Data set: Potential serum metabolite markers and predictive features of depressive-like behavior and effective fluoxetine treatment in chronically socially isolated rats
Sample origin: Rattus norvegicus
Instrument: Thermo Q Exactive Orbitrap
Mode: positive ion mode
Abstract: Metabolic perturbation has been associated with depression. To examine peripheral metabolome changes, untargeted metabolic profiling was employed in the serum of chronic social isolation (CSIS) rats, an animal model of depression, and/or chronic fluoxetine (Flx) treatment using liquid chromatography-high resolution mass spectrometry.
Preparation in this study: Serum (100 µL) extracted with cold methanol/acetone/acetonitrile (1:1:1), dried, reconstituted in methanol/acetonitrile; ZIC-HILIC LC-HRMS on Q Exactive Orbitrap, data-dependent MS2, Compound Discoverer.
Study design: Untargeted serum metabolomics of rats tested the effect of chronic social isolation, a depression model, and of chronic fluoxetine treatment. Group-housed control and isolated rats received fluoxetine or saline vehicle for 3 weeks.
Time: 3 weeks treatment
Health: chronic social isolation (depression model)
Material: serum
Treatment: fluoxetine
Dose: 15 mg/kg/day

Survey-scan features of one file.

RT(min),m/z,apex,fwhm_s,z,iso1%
15.93,276.155,9.1e5,13,1,13
15.93,192.074,8.7e5,16,1,5
15.93,214.056,1.7e5,16,-,-
15.93,144.113,1.6e5,13,-,-
15.93,109.076,1.5e5,23,-,-
15.93,119.118,1.5e5,16,-,-
15.93,171.089,1.3e5,20,-,-
15.93,211.116,1.2e5,23,-,-
15.93,126.102,1.1e5,16,-,-
15.93,190.131,5.8e4,16,-,-
15.93,233.098,5.2e4,16,-,-
15.93,125.084,3.5e4,16,-,-
15.93,189.125,3.5e4,13,-,-
15.93,152.082,2.5e4,33,-,-
15.98,60.056,3.5e5,39,-,-
15.98,60.045,2.4e5,23,-,-
15.98,208.180,1.6e5,13,-,-
16.04,93.044,1.5e5,10,-,-
16.04,111.055,1.4e5,253,-,-
16.09,157.073,1.3e6,10,1,10
16.09,64.016,9.6e5,13,-,-
16.09,130.159,6.0e5,42,-,-
16.09,141.113,3.5e5,62,-,-
16.09,110.067,2.7e5,10,-,-
16.09,194.117,2.5e5,860,-,-
16.09,256.299,1.5e5,161,1,15
16.09,160.096,1.4e5,95,-,-
16.09,328.320,7.1e4,514,-,-
16.09,156.023,5.8e4,13,-,-
16.09,355.109,5.7e4,16,-,-
16.09,189.046,5.3e4,82,-,-
16.09,249.105,4.9e4,78,-,-
16.09,139.018,4.5e4,144,-,-
16.09,215.125,4.2e4,29,-,-
16.09,355.096,3.8e4,16,-,-
16.09,238.115,3.6e4,131,-,-
16.09,139.123,3.4e4,39,-,-
16.09,152.107,3.2e4,36,-,-
16.09,298.186,3.2e4,72,-,-
16.09,108.057,2.7e4,75,-,-
